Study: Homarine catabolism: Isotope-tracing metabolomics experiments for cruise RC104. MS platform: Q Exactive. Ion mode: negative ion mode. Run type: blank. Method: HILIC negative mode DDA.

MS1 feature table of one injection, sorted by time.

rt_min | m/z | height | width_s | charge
5.62 | 62.9840 | 7.6e4 | 32 | -
5.62 | 129.0181 | 4.5e4 | 43 | -
5.62 | 123.6359 | 1.3e4 | 26 | -
5.64 | 250.8914 | 8.1e4 | 27 | -
5.64 | 61.0161 | 3.8e4 | 7 | -
5.64 | 212.0161 | 3.7e4 | 11 | -
5.64 | 61.9780 | 3.5e4 | 25 | -
5.64 | 273.0761 | 2.9e4 | 42 | -
5.64 | 125.8983 | 2.0e4 | 35 | -
5.67 | 61.0017 | 2.1e4 | 36 | -
5.67 | 195.9052 | 1.7e4 | 49 | -
5.67 | 236.1244 | 1.5e4 | 13 | -
5.67 | 101.0231 | 1.2e4 | 31 | -
5.69 | 73.0282 | 9.9e4 | 35 | -
5.69 | 212.8740 | 5.8e4 | 27 | -
5.69 | 211.2786 | 5.5e4 | 15 | -
5.69 | 133.0507 | 2.6e4 | 12 | -
5.69 | 61.8612 | 2.1e4 | 15 | -
5.69 | 184.0066 | 1.5e4 | 20 | -
5.69 | 117.0544 | 1.3e4 | 9 | -
5.71 | 61.0168 | 3.4e4 | 11 | -
5.71 | 103.9189 | 3.0e4 | 24 | -
5.71 | 71.0125 | 1.3e4 | 7 | -
5.73 | 355.1874 | 2.0e4 | 21 | -
5.73 | 230.8805 | 1.7e4 | 39 | -
5.73 | 205.8612 | 1.7e4 | 8 | -
5.76 | 61.0361 | 3.7e4 | 27 | -
5.78 | 132.0555 | 7.3e4 | 14 | -
5.78 | 211.2795 | 5.1e4 | 13 | -
5.78 | 211.0618 | 1.4e4 | 36 | -
5.85 | 210.9493 | 5.5e4 | 17 | -
5.85 | 180.0707 | 3.6e4 | 11 | -
5.85 | 162.9388 | 2.0e4 | 49 | -
5.85 | 61.0083 | 1.3e4 | 12 | -
5.87 | 160.9104 | 2.1e4 | 65 | -
5.87 | 281.2482 | 2.0e4 | 36 | -
5.87 | 222.8733 | 1.4e4 | 25 | -
5.87 | 163.0754 | 1.4e4 | 27 | -
5.87 | 212.1099 | 1.4e4 | 19 | -
5.89 | 149.9104 | 1.7e4 | 65 | -
5.89 | 82.0478 | 1.7e4 | 16 | -
5.89 | 294.1791 | 1.4e4 | 18 | -
5.89 | 247.8920 | 1.3e4 | 16 | -
5.91 | 158.9107 | 2.2e4 | 63 | -
5.91 | 147.0664 | 1.7e4 | 21 | -
5.91 | 149.0597 | 1.4e4 | 58 | -
5.94 | 61.1151 | 6.6e4 | 6 | -
5.94 | 221.8741 | 1.6e4 | 20 | -
5.94 | 99.9245 | 1.3e4 | 21 | -
5.96 | 98.9325 | 1.4e4 | 17 | -
5.98 | 180.8391 | 2.1e4 | 36 | -
5.98 | 205.8610 | 1.9e4 | 11 | -
5.98 | 171.1016 | 1.3e4 | 30 | -
6.00 | 151.9101 | 2.0e4 | 53 | -
6.00 | 184.0066 | 1.6e4 | 49 | -
6.00 | 157.0102 | 1.3e4 | 11 | -
6.00 | 158.9553 | 1.2e4 | 40 | -
6.03 | 61.1146 | 6.9e4 | 11 | -
6.03 | 212.0184 | 3.6e4 | 16 | -
6.03 | 212.1326 | 3.3e4 | 17 | -
6.03 | 91.0387 | 2.7e4 | 20 | -
6.03 | 236.1243 | 1.3e4 | 48 | -
6.05 | 61.0140 | 1.9e4 | 44 | -
6.05 | 212.0258 | 1.8e4 | 31 | -
6.07 | 211.2788 | 5.8e4 | 11 | -
6.09 | 212.8744 | 6.0e4 | 8 | -
6.09 | 61.0168 | 3.6e4 | 13 | -
6.11 | 292.9226 | 1.3e4 | 54 | -
6.13 | 145.0509 | 3.2e4 | 6 | -
6.13 | 205.8615 | 2.1e4 | 11 | -
6.13 | 71.0125 | 1.5e4 | 43 | -
6.13 | 115.0055 | 1.5e4 | 60 | -
6.18 | 157.0860 | 1.3e4 | 31 | -
6.23 | 61.0175 | 1.7e4 | 20 | -
6.23 | 224.7897 | 1.3e4 | 18 | -
6.25 | 251.0315 | 2.0e4 | 76 | -
6.25 | 61.0254 | 1.7e4 | 21 | -
6.27 | 211.2792 | 4.4e4 | 8 | -
6.31 | 92.0241 | 4.9e4 | 15 | -
6.31 | 122.0347 | 2.4e4 | 25 | -
6.31 | 132.0191 | 1.5e4 | 19 | -
6.31 | 297.1527 | 1.4e4 | 32 | -
6.34 | 147.0665 | 2.1e4 | 10 | -
6.34 | 178.8395 | 1.9e4 | 62 | -
6.34 | 294.1791 | 1.3e4 | 14 | -
6.34 | 159.0663 | 1.2e4 | 17 | -
6.36 | 158.9553 | 1.5e4 | 73 | -
6.36 | 101.0343 | 1.5e4 | 14 | -
6.36 | 211.0618 | 1.4e4 | 61 | -
6.39 | 61.1153 | 2.6e4 | 16 | -
6.39 | 147.0188 | 1.2e4 | 30 | -
6.41 | 103.0136 | 6.4e4 | 26 | -
6.41 | 101.0595 | 5.6e4 | 194 | -
6.41 | 61.0160 | 1.5e4 | 11 | -
6.41 | 125.0344 | 1.2e4 | 18 | -
6.43 | 117.0545 | 1.5e4 | 13 | -
6.45 | 61.9839 | 1.6e4 | 53 | -
6.45 | 219.0866 | 1.3e4 | 27 | -
6.47 | 132.0555 | 9.1e4 | 13 | -
6.47 | 105.0445 | 5.4e4 | 13 | -
6.47 | 120.0554 | 5.0e4 | 15 | -
6.47 | 145.0508 | 4.8e4 | 12 | -
6.47 | 130.0398 | 4.2e4 | 13 | -
6.47 | 207.9443 | 3.3e4 | 171 | -
6.47 | 133.0507 | 3.2e4 | 21 | -
6.47 | 171.0665 | 2.9e4 | 4 | -
6.47 | 131.0350 | 2.9e4 | 6 | -
6.49 | 211.2781 | 4.8e4 | 16 | -
6.54 | 223.9183 | 1.3e4 | 15 | -
6.54 | 103.0387 | 1.2e4 | 23 | -
6.56 | 104.9267 | 3.1e4 | 25 | -
6.58 | 91.0287 | 4.9e4 | 7 | -
6.58 | 61.0158 | 2.0e4 | 20 | -
6.58 | 211.7863 | 1.4e4 | 36 | -
6.63 | 131.0351 | 2.9e4 | 14 | -
6.65 | 145.0508 | 7.2e4 | 5 | -
6.65 | 105.0445 | 6.3e4 | 5 | -
6.65 | 118.0398 | 4.1e4 | 7 | -
6.65 | 148.0505 | 3.6e4 | 14 | -
6.65 | 121.0507 | 3.5e4 | 31 | -
6.65 | 133.0507 | 2.9e4 | 17 | -
6.65 | 163.0616 | 2.2e4 | 8 | -
6.65 | 144.0556 | 1.7e4 | 10 | -
6.65 | 173.0823 | 1.4e4 | 18 | -
6.65 | 312.0109 | 1.3e4 | 17 | -
6.67 | 132.8666 | 2.7e4 | 35 | -
6.67 | 61.0049 | 1.9e4 | 35 | -
6.70 | 61.1149 | 8.1e4 | 18 | -
6.70 | 211.2792 | 4.6e4 | 20 | -
6.70 | 212.8739 | 4.4e4 | 20 | -
6.70 | 74.9923 | 1.9e4 | 14 | -
6.70 | 212.0256 | 1.7e4 | 60 | -
6.70 | 182.9304 | 1.6e4 | 20 | -
6.70 | 128.0341 | 1.4e4 | 43 | -
6.72 | 141.0002 | 6.4e4 | 17 | -
6.72 | 160.0142 | 1.3e4 | 28 | -
6.73 | 143.1066 | 4.1e4 | 121 | -
6.73 | 164.0706 | 3.5e4 | 18 | -
6.73 | 134.9720 | 1.4e4 | 34 | -
6.73 | 79.9560 | 1.2e4 | 24 | -
6.80 | 179.9574 | 2.1e4 | 13 | -
6.80 | 123.0187 | 1.5e4 | 20 | -
6.80 | 121.0394 | 1.2e4 | 11 | -
6.82 | 141.0003 | 7.5e4 | 11 | -
6.82 | 61.0167 | 2.8e4 | 21 | -
6.82 | 170.0813 | 1.5e4 | 20 | -
6.84 | 212.0546 | 9.3e4 | 47 | -
6.87 | 172.9569 | 5.0e4 | 38 | -
6.87 | 121.0507 | 4.5e4 | 13 | -
6.87 | 175.0616 | 2.1e4 | 10 | -
6.87 | 109.0758 | 1.4e4 | 70 | -
6.87 | 136.8617 | 1.3e4 | 9 | -
6.89 | 113.0343 | 1.4e4 | 14 | -
6.92 | 118.0398 | 3.1e4 | 6 | -
6.92 | 121.0282 | 2.7e4 | 7 | -
6.92 | 172.1209 | 1.7e4 | 24 | -
6.94 | 145.0508 | 6.1e4 | 9 | -
6.94 | 120.0554 | 4.5e4 | 13 | -
6.94 | 107.0431 | 3.2e4 | 10 | -
6.94 | 171.0666 | 2.7e4 | 7 | -
6.94 | 159.0665 | 2.1e4 | 11 | -
6.94 | 238.1273 | 1.9e4 | 34 | -
6.96 | 114.0183 | 3.4e4 | 15 | -
6.96 | 65.9972 | 2.5e4 | 7 | -
6.96 | 61.0255 | 1.7e4 | 107 | -
6.96 | 61.0046 | 1.6e4 | 100 | -
6.98 | 61.1149 | 9.2e4 | 10 | -
6.98 | 206.0460 | 3.3e4 | 87 | -
6.98 | 87.0074 | 2.5e4 | 30 | -
6.98 | 117.9273 | 1.6e4 | 19 | -
6.98 | 157.0107 | 1.2e4 | 18 | -
7.01 | 61.0361 | 4.3e4 | 13 | -
7.01 | 211.0664 | 1.2e4 | 30 | -
7.03 | 61.0140 | 2.0e4 | 37 | -
7.03 | 107.9328 | 1.8e4 | 88 | -
7.03 | 118.9407 | 1.7e4 | 25 | -
7.03 | 178.9330 | 1.2e4 | 29 | -
7.05 | 212.0938 | 9.9e4 | 35 | -
7.05 | 96.9587 | 7.0e4 | 79 | -
7.05 | 125.8986 | 1.6e4 | 30 | -
7.07 | 212.8739 | 5.0e4 | 25 | -
7.07 | 211.2782 | 4.8e4 | 14 | -
7.10 | 211.2794 | 4.8e4 | 11 | -
7.10 | 140.9851 | 4.5e4 | 19 | -
7.10 | 92.9276 | 1.4e4 | 44 | -
7.10 | 289.8905 | 1.3e4 | 13 | -
7.11 | 294.9032 | 2.3e4 | 25 | -
7.11 | 273.9166 | 2.3e4 | 59 | -
7.11 | 313.9092 | 1.5e4 | 17 | -
7.17 | 99.9245 | 3.1e4 | 43 | -
7.17 | 61.0165 | 2.3e4 | 7 | -
7.20 | 61.1150 | 9.7e4 | 11 | -
7.20 | 90.9322 | 3.9e4 | 145 | -
7.22 | 82.0397 | 7.9e4 | 9 | -
7.22 | 141.0002 | 7.7e4 | 19 | -
7.22 | 136.0504 | 4.9e4 | 7 | -
7.22 | 65.0132 | 4.1e4 | 5 | -
7.22 | 95.0237 | 3.9e4 | 7 | -
7.22 | 125.0344 | 1.9e4 | 25 | -
7.22 | 117.9274 | 1.9e4 | 23 | -
7.22 | 65.9972 | 1.5e4 | 7 | -
7.22 | 177.0773 | 1.3e4 | 16 | -
7.22 | 94.0366 | 1.2e4 | 9 | -
7.24 | 172.9568 | 4.2e4 | 6 | -
7.24 | 131.0350 | 4.1e4 | 20 | -
7.24 | 124.0504 | 3.2e4 | 7 | -
7.24 | 118.0398 | 3.1e4 | 6 | -
7.24 | 122.0347 | 2.8e4 | 10 | -
7.24 | 123.0187 | 1.6e4 | 5 | -
7.26 | 313.9092 | 1.6e4 | 26 | -
7.28 | 123.9008 | 3.8e4 | 91 | -
7.28 | 74.9924 | 2.6e4 | 27 | -
7.28 | 160.9532 | 1.4e4 | 59 | -
7.30 | 310.8773 | 1.9e4 | 33 | -
7.30 | 117.0545 | 1.6e4 | 13 | -
7.30 | 61.0051 | 1.5e4 | 7 | -
7.32 | 251.0315 | 1.6e4 | 110 | -
7.32 | 157.0107 | 1.4e4 | 29 | -
7.32 | 161.8837 | 1.4e4 | 46 | -
7.34 | 101.0343 | 1.3e4 | 10 | -
7.34 | 61.9902 | 1.3e4 | 59 | -
7.36 | 145.0508 | 7.7e4 | 5 | -
7.36 | 96.9343 | 4.0e4 | 156 | -
7.39 | 246.9293 | 1.7e4 | 26 | -
7.43 | 98.9325 | 1.8e4 | 41 | -
7.43 | 125.8985 | 1.5e4 | 37 | -
7.43 | 252.9298 | 1.4e4 | 29 | -
7.43 | 289.8907 | 1.3e4 | 24 | -
7.45 | 96.9587 | 5.7e4 | 83 | -
7.45 | 94.9917 | 2.3e4 | 26 | -
7.45 | 138.9403 | 2.2e4 | 33 | -
7.45 | 101.0231 | 2.0e4 | 71 | -
7.45 | 208.1097 | 1.7e4 | 13 | -
7.45 | 312.0109 | 1.5e4 | 42 | -
7.45 | 132.0191 | 1.4e4 | 17 | -
7.45 | 212.3624 | 1.2e4 | 14 | -
7.47 | 244.9053 | 2.6e4 | 76 | -
7.47 | 184.0066 | 1.3e4 | 38 | -
7.47 | 211.0619 | 1.2e4 | 23 | -
7.49 | 130.0398 | 5.0e4 | 19 | -
7.49 | 212.8760 | 1.6e4 | 22 | -
7.49 | 61.0094 | 1.2e4 | 9 | -
7.51 | 118.0398 | 6.2e4 | 8 | -
7.51 | 157.0510 | 4.9e4 | 8 | -
7.51 | 131.0350 | 4.8e4 | 9 | -
7.51 | 122.0347 | 4.0e4 | 12 | -
7.51 | 186.0776 | 3.9e4 | 9 | -
7.51 | 144.0556 | 3.8e4 | 9 | -
7.51 | 159.0665 | 3.7e4 | 14 | -
7.51 | 133.0508 | 3.6e4 | 14 | -
7.51 | 212.0258 | 2.2e4 | 57 | -
7.51 | 90.0084 | 1.7e4 | 16 | -
7.51 | 189.0773 | 1.6e4 | 12 | -
7.51 | 146.0349 | 1.4e4 | 23 | -
7.51 | 89.0131 | 1.3e4 | 11 | -
7.51 | 165.0771 | 1.2e4 | 11 | -
7.54 | 65.9972 | 1.9e4 | 16 | -
7.54 | 133.0395 | 1.3e4 | 27 | -
7.56 | 212.1326 | 3.0e4 | 14 | -
7.58 | 130.0861 | 6.8e4 | 40 | -
7.58 | 136.8619 | 2.0e4 | 18 | -
7.58 | 95.9843 | 1.4e4 | 75 | -
7.61 | 131.0350 | 4.6e4 | 4 | -
7.61 | 101.9795 | 4.6e4 | 120 | -
7.61 | 163.0615 | 3.2e4 | 26 | -
7.61 | 61.0027 | 1.9e4 | 24 | -
7.61 | 194.9050 | 1.7e4 | 106 | -
7.61 | 96.9870 | 1.4e4 | 24 | -
7.61 | 119.0238 | 1.2e4 | 20 | -
7.63 | 105.9881 | 7.4e4 | 149 | -
7.63 | 212.8740 | 4.6e4 | 6 | -
7.63 | 211.2788 | 4.5e4 | 16 | -
7.63 | 273.0761 | 1.5e4 | 12 | -
7.63 | 310.8774 | 1.2e4 | 27 | -
7.65 | 188.0919 | 2.2e4 | 52 | -
7.65 | 171.1017 | 1.3e4 | 14 | -
7.65 | 212.0244 | 1.2e4 | 15 | -
7.67 | 129.0909 | 2.6e4 | 31 | -
7.69 | 141.0002 | 7.1e4 | 28 | -
7.69 | 150.0160 | 2.3e4 | 6 | -
7.69 | 234.9316 | 1.3e4 | 20 | -
7.71 | 61.0168 | 3.7e4 | 7 | -
7.71 | 250.0363 | 1.7e4 | 130 | -
7.71 | 61.0081 | 1.2e4 | 35 | -
7.73 | 91.0288 | 9.3e4 | 7 | -
7.73 | 204.9124 | 4.3e4 | 129 | -
7.73 | 212.0186 | 3.1e4 | 19 | -
7.73 | 168.0491 | 2.6e4 | 92 | -
7.73 | 65.9972 | 2.1e4 | 10 | -
7.73 | 61.0260 | 1.2e4 | 9 | -
7.75 | 119.0338 | 1.7e4 | 16 | -
7.75 | 158.9553 | 1.4e4 | 28 | -
7.78 | 80.0104 | 4.7e4 | 103 | -
7.78 | 139.9164 | 1.5e4 | 65 | -
7.80 | 61.1149 | 8.7e4 | 10 | -
7.80 | 141.0002 | 6.8e4 | 27 | -
7.80 | 130.0398 | 4.8e4 | 5 | -
7.80 | 161.0445 | 2.3e4 | 11 | -
7.80 | 160.9483 | 2.2e4 | 36 | -
7.82 | 61.0142 | 2.0e4 | 60 | -
7.82 | 118.9407 | 1.3e4 | 32 | -
7.84 | 68.0129 | 3.6e4 | 38 | -
7.84 | 62.9840 | 1.3e4 | 26 | -
7.87 | 145.9695 | 1.9e4 | 61 | -
7.91 | 129.9585 | 2.2e4 | 18 | -
7.91 | 212.1108 | 1.3e4 | 20 | -
7.94 | 133.0395 | 2.2e4 | 24 | -
7.94 | 208.1098 | 1.4e4 | 11 | -
7.96 | 73.0282 | 3.8e4 | 38 | -
7.96 | 125.8987 | 1.5e4 | 37 | -
7.98 | 159.0288 | 9.1e4 | 20 | -
7.98 | 136.8618 | 2.0e4 | 9 | -
7.98 | 161.8838 | 1.7e4 | 42 | -
7.98 | 157.0107 | 1.5e4 | 13 | -
7.98 | 248.9728 | 1.5e4 | 24 | -
7.98 | 129.0544 | 1.2e4 | 9 | -
7.98 | 185.0824 | 1.2e4 | 38 | -
8.01 | 212.0190 | 1.8e4 | 7 | -
8.01 | 129.0177 | 1.7e4 | 7 | -
8.03 | 211.0619 | 1.5e4 | 32 | -
8.03 | 223.9183 | 1.3e4 | 13 | -
8.03 | 61.0093 | 1.3e4 | 15 | -
8.05 | 164.0343 | 2.3e4 | 80 | -
8.05 | 138.0297 | 1.4e4 | 36 | -
8.05 | 174.0775 | 1.3e4 | 35 | -
8.05 | 158.0461 | 1.3e4 | 17 | -
8.05 | 94.0033 | 1.2e4 | 12 | -
8.07 | 61.1149 | 8.2e4 | 8 | -
8.07 | 133.0507 | 7.0e4 | 12 | -
8.07 | 65.0132 | 6.6e4 | 30 | -
8.07 | 122.0347 | 5.9e4 | 19 | -
8.07 | 212.0169 | 4.4e4 | 16 | -
8.07 | 124.9901 | 4.0e4 | 11 | -
8.07 | 108.0554 | 3.3e4 | 41 | -
8.07 | 108.0190 | 2.7e4 | 38 | -
8.07 | 136.8619 | 2.3e4 | 12 | -
8.07 | 61.0022 | 1.8e4 | 41 | -
8.07 | 152.0454 | 1.6e4 | 28 | -
8.07 | 156.0556 | 1.4e4 | 25 | -
8.07 | 165.0183 | 1.3e4 | 5 | -
8.09 | 136.0504 | 1.0e5 | 27 | -
8.09 | 134.0347 | 9.6e4 | 17 | -
8.09 | 123.0551 | 9.5e4 | 28 | -
8.09 | 157.0509 | 9.3e4 | 12 | -
8.09 | 159.0665 | 9.0e4 | 7 | -
8.09 | 163.0615 | 8.0e4 | 7 | -
8.09 | 121.0507 | 7.7e4 | 20 | -
8.09 | 150.0662 | 7.7e4 | 20 | -
8.09 | 171.0666 | 7.6e4 | 19 | -
8.09 | 118.0398 | 7.4e4 | 23 | -
8.09 | 88.0390 | 7.3e4 | 261 | -
8.09 | 111.0551 | 6.3e4 | 15 | -
8.09 | 124.0504 | 6.2e4 | 21 | -
8.09 | 190.0089 | 6.1e4 | 23 | -
8.09 | 138.0661 | 5.5e4 | 12 | -
8.09 | 162.0662 | 5.3e4 | 11 | -
8.09 | 147.0665 | 5.3e4 | 19 | -
8.09 | 96.0554 | 4.8e4 | 23 | -
8.09 | 90.0084 | 4.4e4 | 15 | -
8.09 | 121.0394 | 4.3e4 | 11 | -
8.09 | 213.0123 | 4.2e4 | 25 | -
8.09 | 175.0616 | 4.2e4 | 12 | -
8.09 | 144.0555 | 4.0e4 | 17 | -
8.09 | 177.0772 | 3.7e4 | 17 | -
8.09 | 255.9812 | 3.6e4 | 21 | -
8.09 | 173.0823 | 3.4e4 | 9 | -
8.09 | 149.0458 | 3.4e4 | 18 | -
8.09 | 125.0344 | 3.2e4 | 13 | -
8.09 | 93.0081 | 3.1e4 | 12 | -
8.09 | 135.0664 | 2.9e4 | 8 | -
8.09 | 111.0187 | 2.9e4 | 23 | -
8.09 | 65.9972 | 2.8e4 | 11 | -
8.09 | 134.0711 | 2.7e4 | 15 | -
8.09 | 198.0778 | 2.5e4 | 32 | -
8.09 | 160.0506 | 2.5e4 | 28 | -
8.09 | 165.0771 | 2.4e4 | 23 | -
8.09 | 135.0552 | 2.3e4 | 13 | -
8.09 | 190.0725 | 2.1e4 | 13 | -
8.09 | 113.0343 | 2.0e4 | 51 | -
8.09 | 119.0238 | 2.0e4 | 13 | -
8.09 | 120.0190 | 2.0e4 | 19 | -
8.09 | 162.0775 | 1.9e4 | 13 | -
8.09 | 110.0234 | 1.9e4 | 17 | -
8.09 | 164.0455 | 1.8e4 | 18 | -
8.09 | 104.0240 | 1.7e4 | 9 | -
8.09 | 160.0618 | 1.6e4 | 25 | -
8.09 | 225.0887 | 1.6e4 | 25 | -
8.09 | 76.9867 | 1.6e4 | 12 | -
8.09 | 183.0667 | 1.6e4 | 15 | -
8.09 | 150.0297 | 1.5e4 | 11 | -
8.09 | 164.0819 | 1.5e4 | 23 | -
8.09 | 127.0501 | 1.5e4 | 26 | -
8.09 | 94.0285 | 1.4e4 | 53 | -
8.09 | 98.0346 | 1.4e4 | 15 | -
8.09 | 112.0391 | 1.3e4 | 40 | -
8.09 | 84.0190 | 1.3e4 | 12 | -
8.09 | 117.0194 | 1.2e4 | 13 | -
8.11 | 103.9976 | 5.7e4 | 100 | -
8.11 | 143.9145 | 2.6e4 | 110 | -
8.11 | 116.8985 | 1.6e4 | 71 | -
